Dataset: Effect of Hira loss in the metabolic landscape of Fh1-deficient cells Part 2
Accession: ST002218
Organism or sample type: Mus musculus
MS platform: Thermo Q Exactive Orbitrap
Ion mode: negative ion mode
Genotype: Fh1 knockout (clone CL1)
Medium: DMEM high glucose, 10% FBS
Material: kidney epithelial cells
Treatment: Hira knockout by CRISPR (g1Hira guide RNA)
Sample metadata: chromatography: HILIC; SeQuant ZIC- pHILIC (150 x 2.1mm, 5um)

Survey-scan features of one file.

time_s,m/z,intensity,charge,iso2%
162,121.030,7.2e6,1,-
162,115.040,6.9e6,-,-
162,190.054,4.6e6,-,-
162,115.077,4.4e6,-,-
162,87.009,4.2e6,-,-
162,121.041,2.9e6,-,-
162,87.045,2.8e6,1,-
162,174.059,2.5e6,-,-
162,146.028,2.5e6,-,-
162,184.080,2.4e6,1,4
162,202.109,2.2e6,-,-
162,176.039,2.1e6,-,-
162,93.035,2.1e6,-,-
162,220.065,1.9e6,-,-
162,117.056,1.8e6,-,-
162,85.030,1.8e6,-,-
162,188.092,1.6e6,-,-
162,154.087,1.4e6,-,-
162,236.093,1.3e6,-,-
163,89.024,1.2e7,-,-
163,101.061,8.8e6,-,-
163,133.992,2.6e6,-,-
165,168.067,1.1e7,1,-
165,75.009,9.8e6,1,-
165,352.157,2.1e6,1,-
170,89.025,1.9e7,-,-
170,87.009,4.2e6,-,-
173,89.024,2.3e7,-,-
174,129.039,1.4e6,-,-
177,87.009,1.3e7,1,1
177,132.013,1.9e6,1,6
179,218.103,7.4e7,1,1
179,437.215,2.2e7,1,4
179,281.099,1.6e6,-,-
179,179.035,1.4e6,1,-
180,89.025,2.9e7,-,-
180,132.013,2.1e6,1,5
184,89.025,3.5e7,1,7
184,347.146,2.8e6,1,-
185,93.035,1.9e6,-,-
187,115.077,3.0e6,-,-
192,89.025,4.2e7,-,-
193,190.072,3.7e6,1,-
194,129.039,1.9e6,-,-
195,166.018,3.6e6,1,4
198,166.054,5.7e6,-,-
199,115.077,3.0e6,-,-
202,89.025,9.1e7,1,-
204,160.062,1.7e6,1,-
205,115.077,2.8e6,-,-
205,181.051,1.7e6,1,-
208,112.052,2.4e6,1,-
209,91.022,2.3e6,-,-
209,89.022,2.3e6,-,-
210,91.029,2.0e6,1,-
212,187.042,1.2e7,1,-
213,186.046,2.5e6,-,-
214,89.025,3.0e8,1,-
215,166.054,5.8e6,-,-
219,164.072,1.2e8,1,-
219,115.077,2.9e6,-,-
219,147.045,2.3e6,1,-
219,135.066,1.9e6,-,-
220,89.025,2.3e8,-,-
220,237.125,4.7e6,-,-
220,146.046,2.8e6,1,8
220,169.098,2.1e6,1,-
220,408.142,1.4e6,1,-
223,372.105,2.3e6,1,-
225,89.025,6.1e7,1,4
225,135.066,3.6e6,1,-
228,87.045,1.5e6,-,-
229,129.039,1.9e6,-,-
232,89.025,2.4e7,-,-
237,146.966,2.1e6,-,-
243,91.022,2.7e6,1,-
244,87.045,1.4e6,-,-
246,130.087,6.1e7,-,-
249,111.020,1.9e6,-,-
252,101.061,8.7e6,-,-
253,130.087,1.1e8,1,-
253,131.091,7.0e6,1,-
254,128.035,2.1e8,1,1
254,217.083,6.5e6,1,-
254,257.078,6.1e6,1,-
254,339.123,2.1e6,1,-
256,155.010,3.1e6,-,-
258,128.031,1.5e6,-,-
259,111.020,2.8e6,-,-
259,279.060,2.5e6,-,-
263,111.020,2.3e6,-,-
264,115.077,3.1e6,-,-
264,91.022,2.6e6,-,-
264,115.004,2.5e6,1,-
272,166.054,5.8e6,-,-
273,93.035,1.9e6,-,-
273,87.045,1.5e6,-,-
279,166.054,6.5e6,-,-
281,115.077,3.0e6,-,-
282,91.022,2.5e6,-,-
284,146.046,1.9e7,-,-
284,187.072,2.3e6,1,4
284,189.040,1.6e6,1,-
291,101.061,8.1e6,-,-
293,148.044,3.3e7,1,5
294,93.035,1.8e6,-,-
297,169.098,2.3e6,1,-
306,93.035,1.8e6,-,-
310,115.077,3.0e6,-,-
313,414.171,2.9e6,1,4
315,203.083,2.5e7,1,-
315,407.173,1.8e6,1,4
315,429.155,1.7e6,1,3
320,87.045,1.4e6,-,-
325,89.025,3.2e6,-,-
325,115.077,2.8e6,-,-
326,93.035,1.9e6,-,-
330,151.026,4.4e6,1,-
346,115.077,3.0e6,-,-
347,243.062,1.9e6,-,-
360,101.061,8.2e6,1,-
361,94.981,1.5e6,-,-
361,87.045,1.5e6,-,-
364,116.072,3.4e7,1,-
365,166.054,6.6e6,-,-
366,237.125,4.8e6,1,-
368,124.122,7.8e6,1,-
381,151.061,4.5e6,1,1
381,91.022,2.6e6,-,-
381,93.035,1.8e6,-,-
383,101.061,8.1e6,-,-
394,101.061,8.1e6,-,-
395,135.030,7.8e6,1,-
395,114.056,5.4e6,1,1
402,91.022,2.5e6,-,-
410,91.022,2.6e6,-,-
410,93.035,1.8e6,-,-
414,96.970,3.1e6,-,-
417,78.919,1.4e6,-,-
419,134.895,1.5e6,-,-
419,80.917,1.5e6,-,-
427,258.982,5.9e6,1,102
427,89.025,2.5e6,-,-
428,115.077,2.5e6,-,-
432,96.970,9.1e6,-,-
440,367.106,4.7e6,1,-
444,89.025,3.7e6,-,-
444,115.077,2.3e6,-,-
447,215.033,2.0e8,1,34
447,179.056,6.6e6,-,-
448,96.970,1.3e7,-,-
450,91.022,1.7e6,-,-
452,89.025,3.6e6,-,-
457,212.024,1.7e6,-,-
458,96.970,1.7e7,-,-
458,246.057,8.1e6,1,35
459,180.067,2.7e7,-,-
459,89.024,2.9e6,-,-
462,96.970,1.7e7,-,-
463,157.037,5.0e6,-,-
463,135.030,2.9e6,-,-
463,169.098,2.6e6,1,-
464,216.043,5.9e6,-,-
464,218.040,2.2e6,-,-
465,117.019,1.4e6,-,-
468,96.970,1.8e7,-,-
472,157.037,1.4e7,1,1
472,193.013,1.9e6,1,34
472,92.928,1.6e6,-,-
477,96.970,1.9e7,-,-
483,117.019,2.9e6,-,-
488,89.024,2.9e6,-,-
493,217.048,4.8e7,1,33
493,181.072,6.3e6,1,-
501,98.967,8.4e6,-,-
519,128.035,2.0e7,1,1
519,117.019,1.0e7,1,-
519,98.967,8.8e6,-,-
519,183.082,1.4e6,1,-
520,96.970,2.4e7,-,-
521,173.093,3.4e6,1,-
521,135.030,3.3e6,1,-
521,164.039,2.0e6,-,-
521,211.001,1.8e6,-,-
521,92.928,1.7e6,-,-
522,167.021,2.3e7,1,-
522,217.048,1.7e7,1,36
522,89.024,3.9e6,-,-
522,255.233,1.9e6,-,-
525,91.022,2.2e6,-,-
525,93.035,1.5e6,-,-
526,165.040,2.5e6,1,3
529,134.895,1.6e6,-,-
531,89.024,4.4e6,-,-
531,115.077,2.9e6,-,-
531,93.035,1.7e6,-,-
532,91.022,2.6e6,-,-
532,143.108,2.4e6,-,-
534,166.054,5.8e6,-,-
534,157.123,3.0e6,1,-
536,87.045,1.4e6,-,-
539,245.043,1.7e7,1,1
539,89.025,6.0e6,-,-
541,98.967,1.4e6,-,-
542,115.077,2.9e6,-,-
544,166.054,6.1e6,-,-
545,89.025,7.0e6,-,-
545,71.014,1.7e6,-,-
546,115.077,2.8e6,-,-
546,101.024,2.5e6,-,-
547,216.036,6.3e6,1,33
547,87.045,1.5e6,-,-
550,101.024,2.4e6,-,-
550,191.067,2.1e6,1,-
551,119.035,2.3e6,-,-
551,305.045,1.9e6,-,-
555,215.033,9.0e7,-,-
555,217.030,3.1e7,-,-
555,96.970,3.1e6,-,-
555,170.997,1.6e6,-,-
555,211.084,1.4e6,1,-
556,259.091,2.9e6,1,-
556,161.046,2.2e6,-,-
557,329.139,2.2e6,1,-
557,383.101,1.6e6,1,-
558,118.051,1.2e8,1,1
558,298.115,1.2e8,1,2
558,195.051,5.8e7,1,1
558,119.054,5.8e6,1,-
558,71.014,2.1e6,-,-
558,242.052,1.6e6,1,-
558,280.104,1.4e6,1,-
560,311.110,2.6e6,1,-
560,277.033,1.7e6,-,-
561,101.061,8.5e6,1,-
561,131.046,2.7e6,1,-
562,101.024,2.9e6,1,-
562,71.014,2.1e6,-,-
562,375.154,1.5e6,1,-
563,166.054,5.1e6,-,-
565,89.025,8.4e6,-,-
565,367.106,8.3e6,1,-
565,113.025,4.3e6,1,-
565,71.014,2.3e6,1,-
565,366.109,2.0e6,-,-
565,143.035,1.6e6,-,-
565,547.169,1.5e6,1,11
565,349.162,1.4e6,-,-
566,179.056,1.1e7,1,1
566,359.120,4.4e6,1,4
566,119.035,2.9e6,1,-
566,87.009,1.5e6,-,-
567,347.103,3.8e6,1,3
567,310.115,3.0e6,1,-
567,96.970,3.0e6,-,-
568,308.099,3.6e6,1,2
568,101.024,2.9e6,-,-
568,161.046,2.6e6,1,-
568,436.159,1.6e6,1,-
568,87.045,1.5e6,-,-
570,165.040,1.8e6,1,-
570,199.001,1.6e6,1,-
573,304.071,1.6e7,-,-
573,130.062,2.0e6,-,-
575,130.051,2.3e6,1,-
576,124.002,2.4e6,-,-
577,125.007,2.7e6,1,13
577,305.075,1.4e6,-,-
578,124.007,3.5e8,1,5
578,249.022,2.1e7,1,9
578,125.011,7.3e6,-,-
578,499.052,2.2e6,1,16
578,101.024,1.9e6,-,-
580,88.040,2.4e7,-,-
581,506.125,1.7e6,1,10
581,125.004,1.4e6,-,-
582,381.111,1.2e7,1,2
582,310.126,1.8e6,1,-
583,89.024,4.4e6,-,-
585,88.040,2.8e7,1,1
585,130.062,7.1e6,1,-
585,242.080,1.7e6,1,-
585,165.019,1.4e6,-,-
586,387.166,3.7e6,1,-
586,96.970,2.3e6,-,-
586,121.030,1.5e6,-,-
587,318.096,3.9e7,1,2
587,171.006,2.3e7,1,1
587,197.022,3.9e6,1,-
588,256.096,5.0e6,1,-
588,334.126,2.4e6,1,3
591,94.981,1.8e6,-,-
592,91.022,2.8e6,-,-
592,89.024,2.5e6,-,-
594,161.057,1.9e6,1,-
596,101.061,8.5e6,-,-
596,115.077,3.1e6,-,-
596,93.035,1.9e6,-,-
599,154.062,3.4e7,1,-
599,288.076,2.3e6,1,5
599,96.970,2.2e6,-,-
601,166.054,5.3e6,-,-
602,108.013,3.9e6,1,5
602,231.099,1.4e6,1,-
611,115.077,2.8e6,-,-
611,89.024,1.9e6,-,-
613,91.022,2.5e6,-,-
616,145.062,5.3e8,-,-
617,356.150,3.8e6,-,-
618,291.131,1.4e7,1,-
618,313.113,6.5e6,1,-
618,145.057,4.6e6,-,-
618,145.068,4.3e6,1,88
618,125.036,2.4e6,1,9
618,145.052,1.9e6,-,-
619,146.065,3.3e7,1,1
619,127.051,2.7e7,1,-
619,128.035,1.7e7,1,-
619,145.056,4.8e6,-,-
619,146.059,4.2e6,1,-
619,145.069,3.4e6,1,109
619,101.072,1.9e6,1,-
619,145.071,1.8e6,1,27
619,131.046,1.7e6,-,-
619,107.025,1.5e6,-,-
619,145.073,1.5e6,-,-
621,145.044,2.4e6,-,-
621,145.081,2.2e6,-,-
621,243.028,2.0e6,1,-
622,145.054,1.7e6,-,-
624,96.970,2.3e6,-,-
626,93.035,1.9e6,-,-
627,131.046,1.0e7,1,1
627,87.045,1.4e6,-,-
628,124.007,4.7e6,-,-
628,96.970,2.2e6,-,-
628,89.025,2.0e6,-,-
634,91.022,2.6e6,-,-
636,249.055,2.8e7,1,4
636,499.118,1.7e6,1,6
639,170.997,2.2e6,1,-
641,286.061,4.7e6,1,4
641,74.025,4.4e6,-,-
641,94.981,1.6e6,-,-
642,664.119,2.5e7,1,6
642,104.035,2.5e7,1,1
642,237.125,2.9e6,1,-
642,331.556,1.7e6,2,-
643,346.056,4.2e6,1,3
644,104.035,4.3e7,1,1
644,74.025,8.4e6,1,-
644,89.025,1.8e6,-,-
649,306.077,3.5e8,1,4
649,662.103,9.4e6,1,-
649,540.054,2.4e6,1,5
649,272.089,2.2e6,1,-
651,613.161,1.2e7,1,10
652,152.535,4.1e6,2,-
652,96.970,1.8e6,-,-
652,306.092,1.5e6,-,-
653,91.022,2.7e6,-,-
657,214.049,2.2e7,1,2
657,521.133,5.9e6,1,3
657,89.025,1.8e6,-,-
658,102.056,1.1e7,1,-
659,146.046,1.5e8,1,1
659,128.035,1.4e7,1,1
663,231.062,1.6e7,1,1
663,87.045,1.5e6,-,-
663,488.163,1.4e6,1,-
664,302.100,2.0e6,1,2
665,247.094,1.4e6,1,-
667,96.970,1.4e7,-,-
668,261.073,2.3e7,1,1
669,489.143,1.6e6,1,-
670,115.077,2.8e6,-,-
670,78.959,2.2e6,-,-
673,244.059,3.6e7,1,1
673,96.970,2.7e7,-,-
673,91.022,2.7e6,-,-
673,427.126,2.4e6,1,4
673,89.025,1.8e6,-,-
673,548.191,1.6e6,1,-
674,182.059,2.1e7,1,-
674,280.036,2.8e6,1,-
674,115.077,2.8e6,-,-
674,122.985,2.7e6,1,-
674,152.012,2.6e6,-,-
674,78.959,2.4e6,-,-
674,168.043,2.2e6,1,-
674,228.064,1.4e6,1,-
675,132.030,3.8e7,1,1
675,88.040,2.1e6,1,-
679,91.022,2.7e6,1,4
682,273.038,1.0e7,1,2
683,161.046,3.7e6,1,1
683,341.109,2.3e6,1,3
690,93.035,1.7e6,-,-
693,134.047,2.4e6,1,-
694,112.041,4.8e6,1,-
